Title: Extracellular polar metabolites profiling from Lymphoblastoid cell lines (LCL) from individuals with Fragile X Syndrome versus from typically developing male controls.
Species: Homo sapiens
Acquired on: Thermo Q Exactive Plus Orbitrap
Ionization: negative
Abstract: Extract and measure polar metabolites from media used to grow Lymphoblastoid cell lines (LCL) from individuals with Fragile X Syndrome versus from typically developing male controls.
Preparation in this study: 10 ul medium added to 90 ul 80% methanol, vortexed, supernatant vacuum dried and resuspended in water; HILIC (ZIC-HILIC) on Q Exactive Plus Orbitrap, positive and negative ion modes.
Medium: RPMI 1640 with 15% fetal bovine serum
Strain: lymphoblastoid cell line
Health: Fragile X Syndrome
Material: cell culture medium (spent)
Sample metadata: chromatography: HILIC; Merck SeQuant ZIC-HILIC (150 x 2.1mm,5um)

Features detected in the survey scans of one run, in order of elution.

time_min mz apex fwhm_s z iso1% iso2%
8.39 184.984 5.6e4 7 - - -
8.39 290.952 4.9e4 10 - - -
8.39 452.096 3.5e5 13 1 26 11
8.39 335.031 5.0e4 11 - - -
8.41 86.023 3.4e5 51 - - -
8.41 99.044 2.8e5 24 - - -
8.41 111.019 2.6e5 19 - - -
8.41 97.039 2.2e5 46 - - -
8.41 204.976 1.7e5 16 - - -
8.41 479.104 1.4e5 13 1 51 38
8.41 99.948 1.1e5 11 - - -
8.41 277.115 9.4e4 7 - - -
8.41 165.077 8.1e4 13 - - -
8.41 140.045 8.0e4 13 - - -
8.41 176.071 7.9e4 20 - - -
8.41 102.931 7.7e4 16 - - -
8.41 255.114 7.5e4 10 - - -
8.41 206.971 7.1e4 13 - - -
8.41 230.971 7.0e4 7 - - -
8.41 108.044 6.9e4 19 - - -
8.41 128.071 6.9e4 43 - - -
8.41 465.089 5.6e4 10 - - -
8.41 278.043 5.6e4 13 - - -
8.41 158.081 5.6e4 13 - - -
8.41 299.025 4.3e4 14 - - -
8.42 487.179 1.3e5 12 1 20 -
8.44 163.062 4.1e5 19 - - -
8.44 162.066 2.3e5 24 - - -
8.44 253.987 2.3e5 24 - - -
8.44 96.008 2.3e5 34 - - -
8.44 144.056 2.2e5 14 - - -
8.44 119.024 2.1e5 14 - - -
8.44 213.089 2.0e5 7 - - -
8.44 216.089 2.0e5 14 - - -
8.44 188.056 1.9e5 17 - - -
8.44 184.062 1.9e5 14 - - -
8.44 214.073 1.9e5 9 - - -
8.44 173.082 1.9e5 19 - - -
8.44 183.067 1.8e5 6 - - -
8.44 146.071 1.8e5 14 - - -
8.44 201.077 1.8e5 12 - - -
8.44 158.046 1.8e5 14 - - -
8.44 225.089 1.6e5 6 - - -
8.44 210.078 1.6e5 24 - - -
8.44 185.082 1.6e5 19 - - -
8.44 196.062 1.5e5 7 - - -
8.44 156.056 1.5e5 4 - - -
8.44 228.089 1.4e5 5 - - -
8.44 300.101 1.3e5 9 1 8 -
8.44 467.149 1.3e5 9 1 21 -
8.44 200.093 1.2e5 14 - - -
8.44 119.060 1.2e5 17 - - -
8.44 445.154 1.1e5 10 1 25 13
8.44 158.071 1.1e5 6 - - -
8.44 241.084 1.1e5 3 - - -
8.44 212.094 1.1e5 14 - - -
8.44 155.035 1.1e5 6 - - -
8.44 135.055 1.1e5 19 - - -
8.44 243.100 1.1e5 5 - - -
8.44 253.084 1.1e5 3 - - -
8.44 188.103 1.1e5 13 - - -
8.44 134.071 1.1e5 16 - - -
8.44 203.093 1.0e5 13 - - -
8.44 158.035 1.0e5 6 - - -
8.44 138.030 1.0e5 17 - - -
8.44 160.062 1.0e5 12 - - -
8.44 199.062 9.8e4 6 - - -
8.44 230.104 9.6e4 4 - - -
8.44 319.027 9.4e4 19 - - -
8.44 229.084 9.4e4 5 - - -
8.44 128.039 9.4e4 9 - - -
8.44 169.051 9.3e4 13 - - -
8.44 162.078 9.1e4 14 - - -
8.44 150.030 8.9e4 16 - - -
8.44 191.056 8.9e4 13 - - -
8.44 255.100 8.2e4 4 - - -
8.44 223.073 8.1e4 5 - - -
8.44 242.104 8.0e4 7 - - -
8.44 224.094 7.8e4 3 - - -
8.44 203.057 7.8e4 6 - - -
8.44 172.051 7.7e4 6 - - -
8.44 217.072 7.7e4 16 - - -
8.44 205.072 7.7e4 6 - - -
8.44 232.084 7.6e4 4 - - -
8.44 269.116 7.6e4 4 - - -
8.44 137.891 7.5e4 23 - - -
8.44 240.089 7.5e4 4 - - -
8.44 199.073 6.9e4 19 - - -
8.44 257.116 6.8e4 4 - - -
8.44 162.030 6.7e4 13 - - -
8.44 244.084 6.4e4 6 - - -
8.44 188.093 6.4e4 6 - - -
8.44 341.109 6.4e4 16 - - -
8.44 251.105 6.0e4 6 - - -
8.44 148.062 5.4e4 16 - - -
8.44 149.034 5.4e4 10 - - -
8.44 176.046 5.2e4 10 - - -
8.44 278.116 5.1e4 4 - - -
8.44 613.205 4.9e4 14 1 38 -
8.44 259.095 4.9e4 4 - - -
8.44 238.073 4.9e4 4 - - -
8.44 266.116 4.6e4 6 - - -
8.44 254.105 4.5e4 4 - - -
8.44 250.085 4.5e4 4 - - -
8.44 271.095 4.4e4 4 - - -
8.44 242.068 4.3e4 4 - - -
8.44 249.089 4.3e4 4 - - -
8.44 268.095 4.3e4 4 - - -
8.44 264.100 4.2e4 9 - - -
8.44 647.156 5.0e4 11 1 48 64
8.46 168.970 3.8e5 14 - - -
8.46 186.981 1.7e5 13 - - -
8.46 123.019 1.5e5 19 - - -
8.46 260.971 1.0e5 11 - - -
8.46 115.050 5.9e4 22 - - -
8.48 265.083 9.3e4 16 1 12 -
8.48 131.040 8.1e4 13 - - -
8.48 89.020 7.1e4 22 - - -
8.48 243.062 5.6e4 22 - - -
8.48 151.061 5.5e4 10 - - -
8.48 321.079 4.5e4 9 - - -
8.49 453.133 5.9e4 7 1 13 -
8.49 431.138 4.4e4 7 1 22 -
8.51 473.163 8.1e4 10 1 18 -
8.51 98.035 5.6e4 10 - - -
8.51 103.039 4.6e4 12 - - -
8.51 112.014 4.3e4 6 - - -
8.51 308.098 5.1e4 10 1 9 -
8.53 146.965 2.7e5 13 - - -
8.53 153.027 1.5e5 13 - - -
8.53 164.071 6.1e4 6 - - -
8.53 90.922 5.8e4 20 - - -
8.53 207.036 5.1e4 9 - - -
8.56 74.992 1.4e5 29 - - -
8.56 169.097 6.2e4 72 - - -
8.56 118.003 5.0e4 7 - - -
8.56 305.011 4.4e4 9 - - -
8.58 104.034 2.4e5 6 - - -
8.58 324.094 1.9e5 16 1 14 -
8.58 94.003 1.4e5 13 - - -
8.58 166.061 1.0e5 17 - - -
8.58 300.081 9.8e4 6 1 9 -
8.58 404.105 9.2e4 16 1 30 -
8.58 193.072 7.9e4 26 - - -
8.58 172.957 7.6e4 12 - - -
8.58 314.097 7.1e4 9 - - -
8.58 132.019 6.7e4 17 - - -
8.58 92.928 6.6e4 74 - - -
8.58 137.046 5.9e4 12 - - -
8.58 219.175 5.7e4 13 - - -
8.58 322.063 5.5e4 7 - - -
8.58 182.046 4.8e4 7 - - -
8.60 143.915 1.1e5 68 - - -
8.60 112.998 4.5e4 12 - - -
8.61 231.023 1.8e5 9 - - -
8.63 272.883 3.8e5 55 - - -
8.63 191.986 8.7e4 29 - - -
8.63 208.020 7.8e4 9 - - -
8.63 310.077 5.9e4 8 1 7 -
8.65 257.034 9.1e4 10 - - -
8.65 178.050 6.3e4 20 - - -
8.65 286.060 5.8e4 14 - - -
8.65 146.023 5.0e4 17 - - -
8.65 94.037 4.6e4 9 - - -
8.68 99.924 3.8e5 30 - - -
8.68 148.051 2.5e5 6 - - -
8.68 192.911 1.8e5 58 - - -
8.68 146.035 1.8e5 22 - - -
8.68 120.019 1.1e5 6 - - -
8.68 200.057 1.0e5 27 - - -
8.68 173.056 9.9e4 17 - - -
8.68 164.082 7.1e4 6 - - -
8.68 146.032 7.0e4 6 - - -
8.68 185.118 6.8e4 13 - - -
8.68 196.909 5.5e4 16 - - -
8.68 139.014 4.2e4 16 - - -
8.70 146.038 3.9e5 7 - - -
8.70 315.069 2.6e5 13 1 19 14
8.70 316.084 1.9e5 13 - - -
8.70 359.045 1.7e5 17 - - -
8.70 247.969 1.3e5 15 - - -
8.70 164.045 1.1e5 6 - - -
8.70 382.101 1.1e5 9 1 27 -
8.70 174.066 1.0e5 24 - - -
8.70 394.134 1.0e5 10 1 13 -
8.70 211.073 1.0e5 6 - - -
8.70 128.029 1.0e5 6 - - -
8.70 213.078 9.3e4 23 - - -
8.70 199.062 8.7e4 4 - - -
8.70 178.061 8.0e4 6 - - -
8.70 205.072 6.9e4 6 - - -
8.70 203.057 6.4e4 4 - - -
8.70 229.084 6.4e4 3 - - -
8.70 126.030 6.4e4 6 - - -
8.70 232.084 6.3e4 4 - - -
8.70 144.066 5.7e4 20 - - -
8.70 371.998 5.6e4 16 - - -
8.70 357.035 5.6e4 14 - - -
8.70 212.057 4.9e4 9 - - -
8.70 185.046 4.9e4 6 - - -
8.70 252.100 4.8e4 4 - - -
8.70 294.111 4.7e4 4 - - -
8.70 141.066 4.6e4 13 - - -
8.70 295.998 4.6e4 10 - - -
8.70 245.958 4.4e4 10 - - -
8.70 416.116 4.3e4 10 - - -
8.70 337.051 2.1e5 16 1 18 -
8.70 371.001 1.9e5 14 - - -
8.70 351.014 9.8e4 12 - - -
8.70 528.082 4.6e4 14 - - -
8.72 191.019 1.9e5 16 - - -
8.72 132.040 1.7e5 6 - - -
8.72 186.025 1.5e5 16 - - -
8.72 488.162 1.5e5 13 - - -
8.72 339.988 1.3e5 10 1 9 -
8.72 170.996 8.7e4 20 - - -
8.72 128.038 8.1e4 14 - - -
8.72 372.996 7.2e4 13 1 10 -
8.72 228.960 6.6e4 14 - - -
8.72 293.099 5.9e4 5 - - -
8.72 327.997 5.3e4 10 - - -
8.72 276.998 4.9e4 9 - - -
8.75 181.975 3.1e5 16 - - -
8.75 243.977 3.0e5 14 1 7 6
8.75 349.019 2.6e5 11 - - -
8.75 215.960 2.4e5 16 - - -
8.75 139.980 1.7e5 16 - - -
8.75 247.975 9.6e4 14 - - -
8.75 350.016 9.5e4 12 - - -
8.75 78.965 9.2e4 75 - - -
8.75 135.029 8.6e4 13 - - -
8.75 219.976 7.5e4 14 - - -
8.75 166.959 7.1e4 14 - - -
8.75 129.031 7.0e4 14 - - -
8.75 231.006 4.9e4 5 - - -
8.75 113.925 4.5e4 19 - - -
8.77 147.042 2.7e5 14 - - -
8.77 297.022 2.5e5 10 1 10 12
8.77 267.012 1.8e5 10 1 7 -
8.77 323.949 8.8e4 10 1 29 -
8.77 506.085 8.2e4 13 - - -
8.77 162.892 5.6e4 65 - - -
8.77 112.998 5.2e4 48 - - -
8.77 357.134 5.0e4 9 - - -
8.77 250.019 4.4e4 11 - - -
8.77 540.038 6.2e4 14 - - -
8.79 186.040 2.2e5 10 - - -
8.79 202.980 1.4e5 16 - - -
8.79 135.970 1.1e5 74 - - -
8.79 577.234 6.5e4 16 3 87 -
8.79 199.986 6.2e4 13 - - -
8.79 132.922 5.8e4 7 - - -
8.79 110.974 5.1e4 6 - - -
8.79 164.071 4.8e4 38 - - -
8.79 208.020 4.3e4 11 - - -
8.82 214.048 3.7e5 13 - - -
8.82 101.023 3.4e5 33 - - -
8.82 146.040 3.4e5 4 - - -
8.82 85.998 1.4e5 29 - - -
8.82 344.082 1.1e5 9 1 7 -
8.82 866.355 9.7e4 16 2 120 -
8.82 98.938 8.9e4 13 - - -
8.82 180.066 7.3e4 11 - - -
8.82 103.998 6.8e4 45 - - -
8.82 432.674 6.4e4 7 2 45 -
8.82 84.937 5.6e4 13 - - -
8.82 313.974 5.4e4 10 - - -
8.82 97.057 5.3e4 16 - - -
8.82 220.974 5.1e4 10 - - -
8.82 88.003 4.7e4 7 - - -
8.84 132.040 3.4e5 10 - - -
8.84 175.046 3.3e5 14 - - -
8.84 131.045 3.1e5 6 - - -
8.84 108.019 2.9e5 7 - - -
8.84 107.024 2.7e5 7 - - -
8.84 146.071 1.8e5 17 - - -
8.84 146.035 1.6e5 23 - - -
8.84 74.992 1.3e5 10 - - -
8.84 77.968 1.3e5 102 - - -
8.84 214.073 1.2e5 7 - - -
8.84 267.072 1.1e5 13 1 7 -
8.84 94.003 1.1e5 6 - - -
8.84 150.030 1.1e5 17 - - -
8.84 120.019 1.1e5 16 - - -
8.84 132.019 9.1e4 6 - - -
8.84 205.072 8.7e4 7 - - -
8.84 204.088 8.6e4 13 - - -
8.84 162.078 8.5e4 17 - - -
8.84 138.030 7.7e4 20 - - -
8.84 174.077 7.6e4 6 - - -
8.84 115.014 7.4e4 7 - - -
8.84 199.062 6.8e4 6 - - -
8.84 227.105 6.2e4 5 - - -
8.84 126.030 5.6e4 13 - - -
8.84 193.072 5.1e4 17 - - -
8.84 274.881 4.6e4 42 - - -
8.84 99.044 4.5e4 23 - - -
8.84 135.019 4.3e4 16 - - -
8.85 336.999 4.7e4 10 - - -
8.87 130.040 3.8e5 7 - - -
8.87 96.976 2.3e5 17 - - -
8.87 335.003 1.3e5 9 - - -
8.87 138.066 1.3e5 9 - - -
8.87 152.045 9.6e4 17 - - -
8.87 161.082 8.3e4 16 - - -
8.87 191.057 7.9e4 16 - - -
8.87 173.008 7.2e4 10 - - -
8.87 158.035 6.9e4 9 - - -
8.87 164.082 6.5e4 20 - - -
8.87 133.026 6.3e4 9 - - -
8.87 301.053 5.8e4 8 1 15 -
8.87 191.093 5.6e4 19 - - -
8.87 139.014 5.3e4 6 - - -
8.87 251.105 4.5e4 4 - - -
8.87 336.000 4.5e4 9 - - -
8.87 301.065 3.9e5 8 1 11 1
8.89 115.002 3.4e5 14 - - -
8.89 323.047 9.9e4 8 1 7 -
8.89 273.883 8.8e4 50 - - -
8.89 356.985 8.7e4 9 - - -
8.89 72.008 6.7e4 25 - - -
8.89 345.029 4.9e4 10 - - -
8.89 323.035 4.6e4 8 1 18 -
8.91 160.060 1.9e5 12 - - -
8.91 212.013 1.8e5 12 - - -
8.91 111.008 1.6e5 16 - - -
8.91 125.964 1.6e5 10 - - -
8.91 274.973 1.3e5 12 - - -
8.91 112.015 1.2e5 13 - - -
8.91 142.050 8.8e4 22 - - -
8.91 232.955 8.5e4 9 1 6 -
8.91 143.034 5.2e4 38 - - -
8.91 146.064 4.7e4 12 - - -
8.91 240.000 4.3e4 14 - - -
8.92 330.067 5.9e4 9 - - -
8.92 230.024 5.1e4 10 - - -
8.94 287.050 3.5e5 9 - - -
8.94 207.955 1.9e5 13 - - -
8.94 206.958 1.4e5 13 - - -
8.94 144.975 7.6e4 9 - - -
8.94 138.019 5.0e4 12 - - -
8.94 322.983 4.9e4 9 - - -
8.94 229.960 4.7e4 9 - - -
8.94 320.988 1.3e5 9 - - -
8.96 158.046 1.2e5 9 - - -
8.96 116.024 1.2e5 17 - - -
8.96 183.067 8.9e4 19 - - -
8.96 174.066 8.7e4 9 - - -
8.96 133.059 8.3e4 17 - - -
8.96 132.024 7.7e4 13 - - -
8.96 211.073 6.7e4 13 - - -
8.96 155.035 6.5e4 9 - - -
8.96 178.061 6.4e4 7 - - -
8.96 182.046 4.9e4 9 - - -
8.96 287.038 4.8e4 8 1 12 -
8.96 185.046 4.8e4 7 - - -
8.96 137.046 4.2e4 20 - - -
8.97 309.032 6.3e4 9 - - -
8.99 154.011 3.3e5 13 - - -
8.99 217.007 1.3e5 10 - - -
8.99 194.004 1.0e5 12 - - -
8.99 316.890 9.0e4 20 1 22 -
8.99 204.088 7.9e4 9 - - -
8.99 342.969 7.5e4 9 - - -
8.99 158.071 6.7e4 9 - - -
8.99 165.077 6.3e4 14 - - -
8.99 132.899 5.3e4 36 - - -
9.01 240.871 1.8e5 34 - - -
9.01 161.913 1.0e5 38 - - -
9.01 172.009 7.7e4 12 - - -
9.01 171.005 5.7e4 13 - - -
9.04 166.014 8.5e4 15 - - -
9.04 242.873 7.8e4 32 - - -
9.04 125.023 5.1e4 29 - - -
9.04 140.045 4.9e4 10 - - -
9.04 149.054 4.7e4 6 - - -
9.04 147.055 4.4e4 7 - - -
9.06 238.870 1.4e5 33 - - -
9.06 196.902 1.3e5 51 - - -
9.06 122.024 1.0e5 30 - - -
9.06 131.045 9.1e4 13 - - -
9.06 190.017 6.8e4 32 - - -
9.06 176.027 5.5e4 13 - - -
9.08 99.007 2.9e5 6 - - -
9.08 159.029 1.0e5 20 - - -
9.08 90.922 7.4e4 38 - - -
9.09 239.871 7.9e4 31 - - -
9.11 172.957 1.4e5 22 - - -
9.11 202.945 7.7e4 16 - - -
9.11 235.953 5.7e4 12 - - -
9.11 196.909 4.7e4 31 - - -
9.13 260.023 3.9e5 15 1 12 1
9.13 112.039 3.1e5 45 - - -
9.13 146.965 2.9e5 16 - - -
9.13 237.871 1.4e5 30 - - -
9.13 236.870 8.3e4 29 - - -
9.13 282.005 6.5e4 12 1 7 -
9.13 246.955 5.5e4 10 - - -
9.13 341.109 5.1e4 19 1 9 -
9.13 178.050 5.1e4 42 - - -
